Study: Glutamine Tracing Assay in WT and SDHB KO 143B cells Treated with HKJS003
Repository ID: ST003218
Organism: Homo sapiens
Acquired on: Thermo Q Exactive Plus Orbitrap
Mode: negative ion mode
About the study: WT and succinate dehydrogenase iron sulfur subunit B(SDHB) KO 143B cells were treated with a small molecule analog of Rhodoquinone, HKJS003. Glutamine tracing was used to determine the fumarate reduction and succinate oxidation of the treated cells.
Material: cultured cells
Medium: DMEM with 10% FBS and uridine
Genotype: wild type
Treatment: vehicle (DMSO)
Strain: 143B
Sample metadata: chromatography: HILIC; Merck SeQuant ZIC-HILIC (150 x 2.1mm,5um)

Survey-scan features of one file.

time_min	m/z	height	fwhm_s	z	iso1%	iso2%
11.65	161.913	5.8e4	19	-	-	-
11.65	370.021	3.9e5	39	-	-	-
11.67	376.035	1.5e5	43	-	-	-
11.67	371.018	7.3e4	39	-	-	-
11.67	372.016	6.4e4	33	-	-	-
11.70	344.063	6.1e4	39	-	-	-
11.70	211.134	6.0e4	25	-	-	-
11.70	136.990	5.3e4	28	-	-	-
11.72	94.003	2.5e5	10	-	-	-
11.72	117.020	2.3e5	10	-	-	-
11.72	178.062	1.6e5	23	-	-	-
11.72	95.916	1.3e5	19	-	-	-
11.72	211.073	1.3e5	23	-	-	-
11.72	190.062	9.1e4	35	-	-	-
11.72	182.047	8.8e4	22	-	-	-
11.72	147.055	7.8e4	17	-	-	-
11.72	97.003	7.7e4	14	-	-	-
11.72	94.040	7.4e4	17	-	-	-
11.72	197.058	6.5e4	7	-	-	-
11.72	159.893	6.3e4	81	-	-	-
11.72	150.001	6.3e4	48	-	-	-
11.72	220.084	6.3e4	8	-	-	-
11.72	197.082	6.2e4	14	-	-	-
11.72	109.003	6.1e4	6	-	-	-
11.72	92.032	6.0e4	9	-	-	-
11.72	215.057	5.9e4	6	-	-	-
11.72	174.041	5.7e4	9	-	-	-
11.72	122.071	5.6e4	6	-	-	-
11.72	192.077	5.5e4	14	-	-	-
11.75	80.010	5.9e4	30	-	-	-
11.75	118.932	5.6e4	6	-	-	-
11.75	231.089	5.2e4	6	-	-	-
11.77	136.949	9.0e4	75	-	-	-
11.77	89.036	7.5e4	61	-	-	-
11.77	164.115	5.3e4	6	-	-	-
11.82	117.019	1.7e5	9	-	-	-
11.82	155.036	1.1e5	13	-	-	-
11.82	143.036	9.4e4	12	-	-	-
11.82	117.045	7.6e4	12	-	-	-
11.82	227.069	6.9e4	4	-	-	-
11.82	188.094	6.9e4	19	-	-	-
11.82	147.055	6.7e4	6	-	-	-
11.82	212.057	6.6e4	23	-	-	-
11.82	119.035	6.0e4	20	-	-	-
11.87	601.012	9.4e4	13	1	18	-
11.87	130.050	6.3e4	12	-	-	-
11.87	219.007	6.3e4	17	-	-	-
11.89	149.060	5.5e4	48	-	-	-
11.92	521.984	1.1e5	19	1	51	7
11.92	156.894	7.1e4	55	-	-	-
11.92	211.134	5.2e4	10	-	-	-
11.94	117.019	1.9e5	7	-	-	-
11.94	155.036	1.2e5	10	-	-	-
11.94	143.036	1.2e5	12	-	-	-
11.94	149.054	1.1e5	12	-	-	-
11.94	207.088	9.4e4	30	-	-	-
11.94	84.019	9.2e4	28	-	-	-
11.94	118.004	9.2e4	10	-	-	-
11.94	132.039	8.9e4	17	-	-	-
11.94	189.041	8.8e4	10	-	-	-
11.94	219.088	8.2e4	13	-	-	-
11.94	188.094	8.1e4	30	-	-	-
11.94	172.070	7.7e4	10	-	-	-
11.94	167.057	7.0e4	46	-	-	-
11.94	215.057	6.0e4	7	-	-	-
11.94	106.036	5.9e4	10	-	-	-
11.96	115.029	7.5e4	10	-	-	-
11.96	108.032	6.3e4	9	-	-	-
11.96	182.057	6.2e4	10	-	-	-
12.01	185.046	1.2e5	10	-	-	-
12.01	144.019	8.4e4	12	-	-	-
12.01	350.861	8.4e4	45	-	-	-
12.01	220.084	8.3e4	3	-	-	-
12.01	234.100	7.9e4	4	-	-	-
12.01	164.065	7.5e4	7	-	-	-
12.01	106.048	7.3e4	9	-	-	-
12.01	136.014	7.1e4	7	-	-	-
12.01	139.014	7.0e4	29	-	-	-
12.01	160.892	6.8e4	64	-	-	-
12.01	240.100	6.6e4	4	-	-	-
12.01	181.051	5.8e4	6	-	-	-
12.01	226.110	5.7e4	4	-	-	-
12.01	221.068	5.6e4	4	-	-	-
12.04	274.881	7.0e4	38	-	-	-
12.04	176.941	6.8e4	56	-	-	-
12.04	140.965	5.2e4	26	-	-	-
12.06	140.071	6.2e4	77	-	-	-
12.08	158.943	1.0e5	42	-	-	-
12.08	122.967	6.0e4	26	-	-	-
12.08	144.074	5.4e4	12	-	-	-
12.11	273.884	1.4e5	75	-	-	-
12.16	180.957	5.9e4	22	-	-	-
12.16	224.916	5.8e4	30	-	-	-
12.16	189.041	5.4e4	7	-	-	-
12.21	117.020	1.8e5	13	-	-	-
12.21	94.040	7.2e4	7	-	-	-
12.21	129.018	6.6e4	39	-	-	-
12.21	132.039	6.6e4	14	-	-	-
12.21	485.200	6.1e4	19	-	-	-
12.21	146.046	6.1e4	14	-	-	-
12.23	183.138	5.7e4	45	-	-	-
12.25	196.910	6.1e4	59	-	-	-
12.25	102.988	5.8e4	45	-	-	-
12.28	115.029	7.0e4	16	-	-	-
12.28	131.044	5.3e4	12	-	-	-
12.28	92.928	5.2e4	17	-	-	-
12.30	182.047	7.0e4	16	-	-	-
12.30	174.041	5.1e4	17	-	-	-
12.33	118.004	5.8e4	14	-	-	-
12.33	179.071	5.3e4	35	-	-	-
12.33	158.054	5.3e4	17	-	-	-
12.35	122.967	6.5e4	6	-	-	-
12.35	230.076	6.3e4	10	-	-	-
12.35	218.104	5.5e4	19	-	-	-
12.37	313.186	9.4e4	14	-	-	-
12.37	203.088	9.0e4	23	-	-	-
12.37	319.064	6.3e4	13	-	-	-
12.37	163.039	5.6e4	43	-	-	-
12.40	265.057	1.8e5	17	-	-	-
12.42	115.920	7.8e4	46	-	-	-
12.42	170.996	6.7e4	74	-	-	-
12.45	185.090	1.2e5	20	-	-	-
12.45	106.043	5.2e4	6	-	-	-
12.47	118.050	6.4e4	51	-	-	-
12.47	72.992	5.7e4	13	-	-	-
12.47	329.094	1.2e5	10	1	23	31
12.47	330.089	7.4e4	9	-	-	-
12.49	342.045	3.3e5	13	1	12	-
12.49	325.080	3.1e5	10	-	-	-
12.49	216.051	9.0e4	14	-	-	-
12.49	211.134	6.1e4	33	-	-	-
12.49	118.008	5.3e4	16	-	-	-
12.50	240.051	3.0e5	10	1	14	-
12.50	307.069	1.0e5	10	1	15	28
12.50	324.077	7.7e4	10	-	-	-
12.50	440.022	6.1e4	13	1	13	-
12.50	447.943	5.5e4	10	-	-	-
12.52	419.988	1.8e5	7	1	21	6
12.52	326.076	1.8e5	10	1	5	22
12.52	308.066	7.7e4	7	-	-	-
12.52	159.527	7.5e4	9	-	-	-
12.52	364.027	7.4e4	12	1	12	-
12.52	327.087	7.0e4	10	-	-	-
12.52	323.073	6.3e4	10	-	-	-
12.52	311.083	5.2e4	10	-	-	-
12.54	130.050	5.6e4	48	-	-	-
12.57	164.115	5.3e4	33	-	-	-
12.59	174.041	5.8e4	10	-	-	-
12.59	137.071	5.2e4	12	-	-	-
12.61	117.020	2.2e5	26	-	-	-
12.61	212.057	8.1e4	20	-	-	-
12.61	137.026	6.6e4	9	-	-	-
12.61	108.032	6.5e4	10	-	-	-
12.61	217.084	6.0e4	9	-	-	-
12.61	156.066	5.9e4	61	-	-	-
12.61	164.065	5.8e4	14	-	-	-
12.64	313.932	5.5e4	65	-	-	-
12.66	200.173	6.9e4	120	-	-	-
12.69	235.953	1.1e5	62	-	-	-
12.71	234.100	6.1e4	3	-	-	-
12.73	122.967	6.2e4	13	-	-	-
12.76	136.990	5.7e4	13	-	-	-
12.76	164.115	5.7e4	12	-	-	-
12.81	74.992	1.8e5	119	-	-	-
12.81	104.024	1.2e5	9	-	-	-
12.81	94.040	8.3e4	6	-	-	-
12.81	207.088	7.6e4	12	-	-	-
12.81	169.123	7.4e4	188	-	-	-
12.81	118.004	7.1e4	17	-	-	-
12.81	139.014	6.7e4	10	-	-	-
12.81	92.032	5.9e4	16	-	-	-
12.81	167.045	5.8e4	16	-	-	-
12.81	156.894	5.5e4	6	-	-	-
12.81	183.138	5.5e4	19	-	-	-
12.81	221.068	5.4e4	7	-	-	-
12.81	186.067	5.4e4	9	-	-	-
12.83	143.036	1.3e5	36	-	-	-
12.83	189.041	8.5e4	35	-	-	-
12.83	147.055	8.1e4	24	-	-	-
12.83	168.041	7.2e4	20	-	-	-
12.83	163.039	6.8e4	16	-	-	-
12.83	119.043	6.6e4	7	-	-	-
12.83	123.038	6.1e4	25	-	-	-
12.83	164.057	5.8e4	13	-	-	-
12.83	176.941	5.4e4	16	-	-	-
12.85	154.946	1.2e5	79	-	-	-
12.85	179.071	5.7e4	33	-	-	-
12.85	133.944	5.2e4	7	-	-	-
12.88	235.079	9.7e4	20	-	-	-
12.90	241.092	7.2e4	22	-	-	-
12.90	144.074	5.7e4	30	-	-	-
12.93	271.082	5.6e4	14	-	-	-
12.95	117.020	1.8e5	12	-	-	-
12.95	182.047	8.1e4	9	-	-	-
12.95	94.040	7.3e4	17	-	-	-
12.95	186.157	6.5e4	124	-	-	-
12.95	369.198	6.5e4	13	1	14	-
12.95	102.018	5.4e4	10	-	-	-
12.95	106.044	5.4e4	13	-	-	-
12.95	160.892	5.2e4	20	-	-	-
12.97	195.086	2.9e5	20	-	-	-
12.97	293.064	1.1e5	19	-	-	-
12.97	76.003	9.5e4	22	-	-	-
12.97	103.034	8.8e4	260	-	-	-
12.97	144.019	8.0e4	22	-	-	-
12.97	72.992	7.1e4	27	-	-	-
12.97	156.077	6.5e4	22	-	-	-
12.97	150.001	6.2e4	58	-	-	-
12.97	89.036	6.1e4	61	-	-	-
13.00	118.932	6.1e4	46	-	-	-
13.00	133.013	5.8e4	25	-	-	-
13.02	104.024	1.1e5	17	-	-	-
13.02	84.019	9.8e4	17	-	-	-
13.02	213.084	5.4e4	16	-	-	-
13.05	133.991	6.7e4	32	-	-	-
13.05	92.928	6.1e4	14	-	-	-
13.07	180.989	5.5e4	40	-	-	-
13.07	120.971	5.2e4	16	-	-	-
13.12	164.057	6.5e4	12	-	-	-
13.12	93.000	6.4e4	79	-	-	-
13.14	117.020	2.0e5	7	-	-	-
13.14	97.003	8.9e4	22	-	-	-
13.14	192.077	7.3e4	32	-	-	-
13.14	130.050	6.4e4	32	-	-	-
13.14	217.084	5.3e4	10	-	-	-
13.19	92.032	5.5e4	7	-	-	-
13.19	156.066	5.4e4	9	-	-	-
13.22	147.055	9.0e4	16	-	-	-
13.22	172.070	6.8e4	23	-	-	-
13.22	172.105	6.6e4	143	-	-	-
13.22	197.082	5.9e4	13	-	-	-
13.22	158.054	5.6e4	12	-	-	-
13.24	117.019	2.5e5	4	-	-	-
13.24	115.029	9.4e4	50	-	-	-
13.24	207.088	8.4e4	16	-	-	-
13.24	197.058	6.5e4	12	-	-	-
13.24	215.068	5.3e4	16	-	-	-
13.26	164.115	5.6e4	10	-	-	-
13.31	93.000	5.6e4	10	-	-	-
13.31	179.071	5.6e4	7	-	-	-
13.34	117.019	2.1e5	7	-	-	-
13.34	80.010	6.4e4	123	-	-	-
13.34	150.001	5.7e4	14	-	-	-
13.34	221.068	5.7e4	4	-	-	-
13.34	156.894	5.5e4	7	-	-	-
13.36	163.039	6.6e4	26	-	-	-
13.38	133.944	5.4e4	13	-	-	-
13.38	139.075	5.2e4	6	-	-	-
13.41	117.019	2.6e5	6	-	-	-
13.41	218.104	9.9e4	27	-	-	-
13.41	188.093	9.5e4	23	-	-	-
13.41	109.003	9.3e4	17	-	-	-
13.41	123.038	9.1e4	19	-	-	-
13.41	97.003	8.8e4	17	-	-	-
13.41	164.065	8.2e4	13	-	-	-
13.41	163.050	8.1e4	54	-	-	-
13.41	199.097	7.8e4	207	-	-	-
13.41	112.003	7.7e4	68	-	-	-
13.41	164.057	7.7e4	16	-	-	-
13.41	135.038	7.6e4	53	-	-	-
13.41	139.014	7.4e4	19	-	-	-
13.41	140.071	6.9e4	39	-	-	-
13.41	141.066	6.9e4	111	-	-	-
13.41	72.992	6.9e4	14	-	-	-
13.41	93.045	6.8e4	22	-	-	-
13.41	187.073	6.5e4	25	-	-	-
13.41	149.082	6.4e4	6	-	-	-
13.41	84.027	6.4e4	14	-	-	-
13.41	137.071	6.2e4	35	-	-	-
13.43	211.134	6.2e4	51	-	-	-
13.43	160.892	5.9e4	19	-	-	-
13.43	92.013	5.8e4	12	-	-	-
13.43	158.089	5.3e4	6	-	-	-
13.46	200.173	7.3e4	61	-	-	-
13.46	130.050	6.3e4	48	-	-	-
13.48	117.019	2.8e5	6	-	-	-
13.48	76.003	1.5e5	17	-	-	-
13.48	158.054	8.6e4	19	-	-	-
13.48	194.056	7.4e4	10	-	-	-
13.48	121.003	6.9e4	10	-	-	-
13.48	122.071	6.3e4	16	-	-	-
13.48	144.074	6.0e4	7	-	-	-
13.48	149.060	5.6e4	69	-	-	-
13.50	112.936	1.6e5	19	-	-	-
13.50	137.054	7.7e4	17	-	-	-
13.50	156.066	5.4e4	29	-	-	-
13.53	98.966	5.8e4	22	-	-	-
13.55	165.066	5.7e4	13	-	-	-
13.56	252.101	7.5e4	41	-	-	-
13.58	117.020	2.5e5	7	-	-	-
13.58	108.032	8.5e4	6	-	-	-
13.58	178.073	7.9e4	48	-	-	-
13.58	180.041	7.3e4	13	-	-	-
13.58	206.068	6.9e4	16	-	-	-
13.58	119.043	6.9e4	13	-	-	-
13.58	131.043	6.8e4	17	-	-	-
13.58	160.070	6.7e4	19	-	-	-
13.58	149.082	6.5e4	7	-	-	-
13.58	188.082	6.5e4	16	-	-	-
13.58	217.084	6.1e4	12	-	-	-
13.58	226.110	6.1e4	6	-	-	-
13.58	197.057	6.0e4	9	-	-	-
13.60	182.963	7.1e4	54	-	-	-
13.63	224.916	5.5e4	68	-	-	-
13.67	125.060	6.9e4	12	-	-	-
13.72	164.115	5.2e4	7	-	-	-
13.75	102.018	5.1e4	13	-	-	-
13.77	216.853	8.8e4	194	-	-	-
13.77	164.057	7.6e4	17	-	-	-
13.77	93.045	6.6e4	20	-	-	-
13.77	211.134	6.3e4	19	-	-	-
13.77	183.138	5.8e4	49	-	-	-
13.77	180.989	5.5e4	13	-	-	-
13.77	168.077	5.4e4	10	-	-	-
13.79	117.020	3.1e5	9	-	-	-
13.79	118.004	1.1e5	14	-	-	-
13.79	174.041	1.1e5	16	-	-	-
13.79	117.045	1.0e5	43	-	-	-
13.79	186.067	8.8e4	20	-	-	-
13.79	242.068	8.4e4	4	-	-	-
13.79	180.041	8.2e4	27	-	-	-
13.79	239.069	7.9e4	6	-	-	-
13.79	149.082	7.4e4	25	-	-	-
13.79	170.072	6.5e4	12	-	-	-
13.79	72.992	6.5e4	12	-	-	-
13.79	187.081	6.4e4	10	-	-	-
13.79	264.101	6.4e4	12	-	-	-
13.79	195.067	5.9e4	6	-	-	-
13.79	179.071	5.8e4	20	-	-	-
13.79	235.084	5.6e4	4	-	-	-
13.79	139.062	5.6e4	10	-	-	-
13.79	224.058	5.4e4	4	-	-	-
13.79	269.080	5.3e4	4	-	-	-
13.79	165.066	5.3e4	16	-	-	-
13.82	161.913	6.9e4	150	-	-	-
13.82	156.041	6.9e4	20	-	-	-
13.82	144.074	6.0e4	16	-	-	-
13.82	240.100	5.5e4	14	-	-	-
13.84	102.987	8.0e4	51	-	-	-
13.87	109.003	9.5e4	12	-	-	-
13.87	136.014	8.7e4	29	-	-	-
13.87	116.079	8.0e4	278	-	-	-
13.87	164.071	7.9e4	126	-	-	-
13.87	106.036	7.4e4	29	-	-	-
13.87	141.066	6.8e4	20	-	-	-
13.87	176.065	6.3e4	19	-	-	-
13.89	117.020	3.3e5	7	-	-	-
13.89	176.941	7.9e4	88	-	-	-
13.89	174.030	6.2e4	12	-	-	-
13.89	160.892	5.7e4	32	-	-	-
13.89	95.060	5.2e4	17	-	-	-
13.91	237.089	1.4e5	17	-	-	-
13.91	239.105	1.3e5	16	-	-	-
13.91	146.046	1.1e5	20	-	-	-
13.91	160.070	9.3e4	30	-	-	-
13.91	197.058	8.6e4	14	-	-	-
13.91	136.949	8.3e4	169	-	-	-
13.91	188.046	8.2e4	17	-	-	-
13.91	234.100	8.0e4	12	-	-	-
13.91	92.032	7.9e4	22	-	-	-
13.91	124.014	7.4e4	10	-	-	-
13.91	131.043	7.2e4	7	-	-	-
13.91	194.057	7.1e4	17	-	-	-
13.91	145.040	6.7e4	6	-	-	-
13.91	209.068	6.5e4	16	-	-	-
13.91	266.116	6.3e4	12	-	-	-
13.91	123.067	6.2e4	10	-	-	-
13.91	294.112	6.1e4	7	-	-	-
13.91	252.090	6.0e4	4	-	-	-
13.91	224.058	5.9e4	4	-	-	-
13.91	233.068	5.9e4	7	-	-	-
13.91	249.090	5.7e4	26	-	-	-
13.91	158.089	5.4e4	14	-	-	-
13.91	243.089	5.3e4	4	-	-	-
13.91	181.072	5.2e4	7	-	-	-
13.91	121.059	5.2e4	10	-	-	-
13.94	154.959	5.3e4	13	-	-	-
13.99	96.959	6.2e4	20	-	-	-
14.01	156.066	5.3e4	14	-	-	-
14.08	117.020	2.3e5	19	-	-	-
14.08	122.071	6.4e4	6	-	-	-
14.11	79.029	1.0e5	52	-	-	-
14.11	186.157	7.6e4	39	-	-	-
14.13	180.989	6.8e4	19	-	-	-
14.16	143.045	7.7e4	69	-	-	-
14.16	80.010	5.4e4	6	-	-	-
14.18	84.027	8.2e4	38	-	-	-
14.20	150.001	6.8e4	55	-	-	-
14.20	102.018	5.7e4	19	-	-	-
14.20	121.059	5.7e4	12	-	-	-
14.20	95.060	5.6e4	30	-	-	-
14.23	105.037	6.5e4	26	-	-	-
14.23	163.039	6.3e4	48	-	-	-
14.23	207.052	6.1e4	9	-	-	-
14.23	281.116	5.6e4	20	-	-	-
14.25	133.065	7.8e4	25	-	-	-
14.25	134.054	6.0e4	7	-	-	-
14.25	83.049	5.7e4	17	-	-	-
14.28	228.089	2.8e5	84	-	-	-
14.28	74.992	2.4e5	133	-	-	-
